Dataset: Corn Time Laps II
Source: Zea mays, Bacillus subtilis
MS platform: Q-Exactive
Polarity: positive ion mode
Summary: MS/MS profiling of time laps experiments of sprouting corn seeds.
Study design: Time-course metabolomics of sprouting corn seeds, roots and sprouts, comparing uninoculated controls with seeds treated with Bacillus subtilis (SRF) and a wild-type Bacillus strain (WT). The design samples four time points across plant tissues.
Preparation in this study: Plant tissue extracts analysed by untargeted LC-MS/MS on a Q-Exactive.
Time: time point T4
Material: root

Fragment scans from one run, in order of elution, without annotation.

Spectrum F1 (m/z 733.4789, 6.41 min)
733.4837 100
621.4857 72
134.9817 55
599.5015 10
81.0702 8
195.1021 8
237.0741 7
222.7974 7
286.2958 7

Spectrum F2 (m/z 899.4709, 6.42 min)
379.1885 100
899.4706 30
543.2698 12

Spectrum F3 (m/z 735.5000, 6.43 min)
735.5056 100
193.0859 29
221.0809 27
239.0919 21
257.1028 19
623.4959 12
134.9819 11
563.0563 6
344.2251 6
572.2542 5
76.0121 5
91.9306 5

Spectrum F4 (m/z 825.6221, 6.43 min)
334.1649 100
352.1758 80
288.1591 30
306.1686 26
260.1644 21
270.1478 17
316.1536 16
261.1478 4

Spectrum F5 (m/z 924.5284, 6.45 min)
315.1586 100
314.1504 52
273.1119 37
357.2065 27
177.0911 25
300.1351 24
195.1007 13
272.1042 12
179.1072 12
258.0893 11
299.1281 10
149.0964 8
313.1433 8
325.1800 6

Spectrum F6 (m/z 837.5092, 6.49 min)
837.5099 100
557.2686 64
325.2135 16
104.9929 11
279.0450 8
539.2600 5
116.9925 4
366.2022 4
414.3273 4
121.8420 3

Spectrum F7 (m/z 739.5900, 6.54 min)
308.1487 100
244.1332 24
290.1380 18
216.1382 16
262.1436 13
234.1486 12
326.1603 9
280.1537 9
272.1277 6
217.1225 5

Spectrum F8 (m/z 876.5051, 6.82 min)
178.0989 100
859.4758 84
179.1071 53
517.2610 50
314.1506 40
342.2199 38
315.1585 31
163.0758 26
137.0595 23
327.1956 22
325.1428 21
273.1109 11
680.3718 10
300.1344 9
500.2567 9
177.0922 8
353.1384 8
475.2107 8

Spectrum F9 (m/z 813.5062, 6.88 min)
813.5114 100
557.2693 35
533.2705 12
104.9923 10
279.0453 9
325.2117 5
301.2110 5
184.0741 5
160.9828 3
440.0810 3
458.7952 3
636.7188 3
370.7411 3
116.9917 3
214.8085 2

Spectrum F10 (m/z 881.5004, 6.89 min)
813.5118 100
557.2725 11
533.2767 6
229.2552 5
195.7955 5
460.3792 5
743.4986 5
160.9817 5

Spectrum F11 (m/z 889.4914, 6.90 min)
325.1797 100
314.1506 36
179.1067 26
273.1133 25
315.1586 21
297.1129 10
178.0993 10
300.1379 9
299.1273 8
269.1175 7
271.1322 7
258.0881 7
505.2211 6
342.2214 6
340.2047 6
283.1306 6
272.1034 6
659.3907 6

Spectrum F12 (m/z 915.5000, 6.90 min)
558.2957 100
379.1861 47
543.2714 37
666.3752 7
536.8215 7
224.9686 7
459.5539 6
122.9312 6
80.0355 5
